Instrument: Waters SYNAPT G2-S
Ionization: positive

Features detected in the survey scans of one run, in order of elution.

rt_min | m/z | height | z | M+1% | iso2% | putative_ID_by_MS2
1.49 | 674.5026 | 1.3e4 | - | - | - |
1.49 | 309.2206 | 1.1e4 | - | - | - |
1.49 | 579.3476 | 8.5e3 | - | - | - |
1.55 | 282.2787 | 7.3e4 | - | - | - |
1.55 | 500.3781 | 4.6e4 | - | - | - |
1.55 | 465.3409 | 1.6e4 | - | - | - |
1.55 | 567.3334 | 1.4e4 | - | - | - |
1.55 | 611.3575 | 8.9e3 | - | - | - |
1.55 | 165.0485 | 7.4e3 | - | - | - |
1.61 | 332.3306 | 1.9e5 | 1 | 21 | - |
1.61 | 769.5422 | 3.8e4 | - | - | - |
1.61 | 360.3617 | 2.1e4 | - | - | - |
1.61 | 721.5033 | 1.0e4 | - | - | - |
1.70 | 284.3309 | 1.9e4 | - | - | - |
1.76 | 808.5786 | 1.3e6 | - | - | - |
1.76 | 834.5961 | 4.1e5 | - | - | - | C48H85NO8P+
1.76 | 833.5859 | 3.8e5 | - | - | - |
1.76 | 842.5064 | 8.2e4 | 1 | 46 | - |
1.85 | 782.5666 | 1.7e6 | - | - | - |
1.85 | 778.5356 | 1.5e5 | - | - | - |
1.85 | 822.5360 | 1.3e5 | - | - | - |
1.85 | 793.5564 | 2.1e4 | - | - | - |
1.85 | 125.0002 | 1.9e4 | - | - | - |
1.85 | 761.4494 | 9.5e3 | - | - | - |
1.85 | 738.4543 | 8.5e3 | - | - | - |
1.91 | 520.3383 | 2.0e6 | - | - | - | LPC 18:2, C26H50NO7P [M+H]+
1.91 | 184.0737 | 5.2e5 | 1 | 5 | - |
1.91 | 453.2089 | 4.9e5 | - | - | - |
1.91 | 409.1828 | 3.7e5 | - | - | - |
1.91 | 478.3284 | 2.5e5 | - | - | - |
1.91 | 629.3134 | 2.0e5 | - | - | - |
1.91 | 365.1568 | 1.9e5 | - | - | - |
1.91 | 673.3390 | 1.3e5 | - | - | - |
1.91 | 415.2529 | 7.6e4 | - | - | - |
1.91 | 476.3059 | 7.5e4 | - | - | - |
1.91 | 564.3571 | 6.7e4 | - | - | - |
1.91 | 371.2273 | 5.6e4 | - | - | - |
1.91 | 504.3432 | 5.4e4 | - | - | - |
1.91 | 608.3838 | 4.9e4 | - | - | - |
1.91 | 599.5015 | 4.2e4 | - | - | - |
1.91 | 133.0863 | 4.0e4 | - | - | - |
1.91 | 385.2731 | 3.4e4 | - | - | - |
1.91 | 623.5017 | 3.4e4 | 1 | 47 | - |
1.91 | 652.4100 | 3.2e4 | - | - | - |
1.91 | 177.1125 | 2.5e4 | - | - | - |
1.91 | 339.2889 | 2.4e4 | - | - | - |
1.91 | 696.4358 | 2.2e4 | - | - | - |
1.91 | 519.3248 | 2.0e4 | - | - | - |
1.91 | 740.5200 | 1.6e4 | 1 | 45 | - |
1.91 | 740.4614 | 1.5e4 | - | - | - |
1.91 | 240.2321 | 1.3e4 | - | - | - |
1.91 | 547.3278 | 1.2e4 | - | - | - |
1.91 | 575.5022 | 1.1e4 | - | - | - |
1.91 | 738.5048 | 8.0e3 | - | - | - |
1.99 | 313.2733 | 1.6e5 | - | - | - |
1.99 | 478.2916 | 7.6e4 | - | - | - |
1.99 | 282.2788 | 1.7e4 | - | - | - |
1.99 | 226.1800 | 1.1e4 | - | - | - |
1.99 | 209.1534 | 1.1e4 | - | - | - |
2.05 | 540.3638 | 7.5e3 | - | - | - |
2.12 | 277.1044 | 1.1e4 | 1 | 17 | - |
2.20 | 321.1307 | 5.0e4 | - | - | - |
2.20 | 388.2530 | 1.2e4 | - | - | - |
2.20 | 305.1567 | 9.6e3 | 1 | 15 | - |
2.26 | 497.2348 | 1.4e5 | - | - | - |
2.26 | 541.2609 | 1.2e5 | 1 | 22 | 10 |
2.26 | 585.2869 | 8.3e4 | 1 | 24 | 11 |
2.26 | 629.3128 | 4.3e4 | 1 | 30 | 13 |
2.26 | 564.3575 | 3.0e4 | 1 | 28 | - |
2.26 | 327.2009 | 2.2e4 | - | - | - |
2.26 | 608.3836 | 1.8e4 | 1 | 30 | - |
2.26 | 153.0663 | 9.6e3 | - | - | - |
2.26 | 569.3129 | 7.7e3 | - | - | - |
2.34 | 136.0622 | 5.7e4 | 1 | 6 | - |
2.34 | 673.3386 | 2.5e4 | 1 | 32 | - |
2.34 | 717.3646 | 2.2e4 | 1 | 32 | 7 |
2.34 | 761.3913 | 1.4e4 | 1 | 35 | - |
2.34 | 652.4096 | 1.0e4 | - | - | - |
2.34 | 696.4356 | 9.3e3 | 1 | 37 | - |
2.34 | 136.0397 | 8.1e3 | - | - | - |
2.40 | 805.4170 | 1.1e4 | 1 | 39 | 24 |
2.40 | 849.4427 | 8.0e3 | - | - | - |
2.49 | 684.2010 | 1.5e4 | - | - | - |
2.55 | 285.0980 | 1.3e4 | 1 | 18 | - |
2.61 | 480.2768 | 9.4e4 | 1 | 30 | 11 |
2.61 | 462.2664 | 5.7e4 | 1 | 28 | - |
2.61 | 554.2524 | 4.8e4 | 1 | 30 | 13 |
2.61 | 592.2089 | 2.8e4 | - | - | - |
2.61 | 448.3410 | 2.0e4 | 1 | 30 | - |
2.61 | 576.2343 | 1.9e4 | 1 | 30 | - |
2.61 | 538.2780 | 1.8e4 | 1 | 35 | - |
2.61 | 498.2865 | 1.7e4 | 1 | 32 | - |
2.61 | 426.3565 | 1.6e4 | 1 | 28 | - |
2.61 | 337.2517 | 8.4e3 | - | - | - |
2.61 | 428.3713 | 7.0e3 | 1 | 30 | - |
2.69 | 496.2713 | 2.6e4 | 1 | 31 | - |
2.69 | 167.0932 | 1.7e4 | - | - | - |
2.69 | 424.3402 | 1.4e4 | 1 | 25 | - |
2.69 | 552.2368 | 1.3e4 | 1 | 28 | - |
2.69 | 478.2608 | 1.2e4 | 1 | 35 | - |
